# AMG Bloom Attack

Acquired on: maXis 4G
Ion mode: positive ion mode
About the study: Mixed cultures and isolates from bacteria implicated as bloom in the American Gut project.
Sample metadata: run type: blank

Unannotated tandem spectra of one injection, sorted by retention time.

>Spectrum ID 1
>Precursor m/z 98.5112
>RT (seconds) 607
77.9976  8
86.0058  4
87.0031  100
87.0871  1
88.0042  1
90.9466  6
95.0107  6
96.0084  84
97.0085  6

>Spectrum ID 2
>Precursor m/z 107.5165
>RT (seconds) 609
76.9989  12
86.0059  100
87.0049  27
88.9299  10
88.9453  7
93.0201  34
95.0108  95
96.0075  23
96.0404  8
104.0145  11

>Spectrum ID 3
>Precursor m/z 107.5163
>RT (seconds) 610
84.0142  11
86.0043  100
87.0036  22
88.0051  7
92.0724  6
93.0190  10
95.0106  79
96.0056  12
100.0100  6
104.0184  13

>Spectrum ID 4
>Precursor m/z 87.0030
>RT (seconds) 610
82.9775  100

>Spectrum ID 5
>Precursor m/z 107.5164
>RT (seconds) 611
76.9984  10
86.0057  100
87.0031  10
88.9264  3
89.9366  7
93.0187  16
95.0096  67
96.0077  11
98.9972  5
105.0123  7

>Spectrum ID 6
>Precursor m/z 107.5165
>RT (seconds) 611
77.0012  20
82.9804  8
84.0092  9
86.0040  86
86.0569  13
87.0047  35
93.0196  73
95.0102  100
96.0076  29
104.0138  28

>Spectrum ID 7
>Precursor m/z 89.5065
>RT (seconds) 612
77.9987  6
86.0046  3
87.0032  100
87.9440  1

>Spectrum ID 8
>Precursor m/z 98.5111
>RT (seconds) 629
77.9996  7
86.0043  5
87.0037  100
87.9991  5
90.9506  11
90.9858  6
95.0098  6
96.0078  99

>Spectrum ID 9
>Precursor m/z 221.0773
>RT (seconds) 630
88.0364  11
113.9578  16
124.9696  13
134.9720  9
158.9084  9
161.1005  10
195.0121  10
198.9956  13
214.9293  10
221.0776  100

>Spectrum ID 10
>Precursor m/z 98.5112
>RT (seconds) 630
86.0066  22
87.0029  100
90.9447  7
95.0123  11
96.0054  40

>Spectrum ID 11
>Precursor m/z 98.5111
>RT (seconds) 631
84.9568  8
86.0068  13
87.0028  65
96.0068  100
96.8744  7

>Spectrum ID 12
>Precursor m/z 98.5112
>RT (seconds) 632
86.9798  7
87.0033  100
90.0109  8
95.9165  5
95.9869  4
96.0091  50
97.0098  10

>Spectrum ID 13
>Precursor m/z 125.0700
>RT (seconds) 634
84.9573  28
88.9322  6
89.9370  7
102.9472  7
109.0267  9
125.0702  100

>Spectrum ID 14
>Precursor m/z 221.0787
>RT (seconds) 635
84.9512  9
90.9244  9
137.0585  13
148.9666  10
158.9656  8
161.0659  9
168.9597  9
170.9527  8
197.9693  9
221.0782  100

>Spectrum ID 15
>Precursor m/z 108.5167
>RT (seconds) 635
77.9966  5
86.0047  6
87.0031  54
94.0116  5
95.0121  7
96.0095  100
97.0132  6
98.0149  11
99.8751  8
105.0140  13

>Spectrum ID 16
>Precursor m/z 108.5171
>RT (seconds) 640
80.0487  4
86.0131  8
87.0036  100
90.9438  4
91.9381  5
95.0074  9
96.0097  82
97.9607  4
99.9449  3
105.0223  8

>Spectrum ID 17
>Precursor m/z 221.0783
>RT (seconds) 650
113.9697  13
150.1056  12
164.9839  14
168.9571  9
172.9532  13
188.9370  11
197.0176  14
201.9808  12
202.1437  12
221.0786  100

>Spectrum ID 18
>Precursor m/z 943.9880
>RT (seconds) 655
197.1297  27
342.2478  12
378.9791  11
395.8546  11
403.1529  11
522.7504  12
738.8598  12
773.1301  18
832.4999  12
943.9935  100

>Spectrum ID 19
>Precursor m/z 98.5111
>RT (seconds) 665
78.0003  11
86.9740  8
87.0039  100
87.0672  5
88.0026  9
96.0077  39

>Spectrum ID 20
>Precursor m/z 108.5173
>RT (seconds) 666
77.9967  14
81.0643  6
82.9945  10
87.0027  41
95.0112  23
96.0091  100
99.9335  4
99.9498  7
105.0130  19

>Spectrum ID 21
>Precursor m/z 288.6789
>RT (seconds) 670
86.0951  25
110.0697  82
116.0694  100
117.0729  7
161.1088  10
178.1323  9
223.1566  23
224.1573  7
251.1496  60
252.1539  8

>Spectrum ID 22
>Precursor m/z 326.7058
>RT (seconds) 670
86.0950  18
147.0740  23
185.1631  34
197.1274  16
198.1319  12
233.1489  12
244.1264  100
285.2771  11
303.0617  17
310.2115  26

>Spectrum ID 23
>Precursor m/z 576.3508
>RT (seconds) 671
110.0734  18
178.1346  38
183.1482  37
211.1444  18
223.1543  42
251.1514  75
252.1545  21
326.2057  100
461.2875  36
576.3521  79

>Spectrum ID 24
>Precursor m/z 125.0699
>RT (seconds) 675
83.0578  8
84.9589  15
97.0726  14
125.0707  100

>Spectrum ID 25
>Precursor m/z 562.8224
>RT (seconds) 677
171.1509  56
192.9321  28
199.1111  37
199.1458  29
227.1101  43
247.1198  32
292.1619  34
342.1863  61
344.1801  100
391.2500  35

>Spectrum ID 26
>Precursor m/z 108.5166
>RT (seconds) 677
77.9959  6
85.0040  8
87.0030  100
96.0100  51
98.0128  5
105.0140  6

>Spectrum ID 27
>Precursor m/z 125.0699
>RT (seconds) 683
84.0116  13
93.9535  12
97.0753  6
100.9934  8
102.9717  15
115.9646  9
122.0355  11
125.0699  100

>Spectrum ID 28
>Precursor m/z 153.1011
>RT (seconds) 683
93.0202  4
110.0580  15
111.0646  5
123.0926  16
131.9728  5
134.0634  4
135.0933  28
138.0733  4
149.9841  3
153.1016  100

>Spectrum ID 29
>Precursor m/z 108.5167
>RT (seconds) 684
77.9976  12
87.0034  77
90.9451  6
95.0101  22
96.0080  100
105.0130  44

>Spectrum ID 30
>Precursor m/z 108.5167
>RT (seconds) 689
77.9976  26
87.0028  100
88.9511  6
89.9865  10
96.0093  28
99.9372  6
105.0136  5
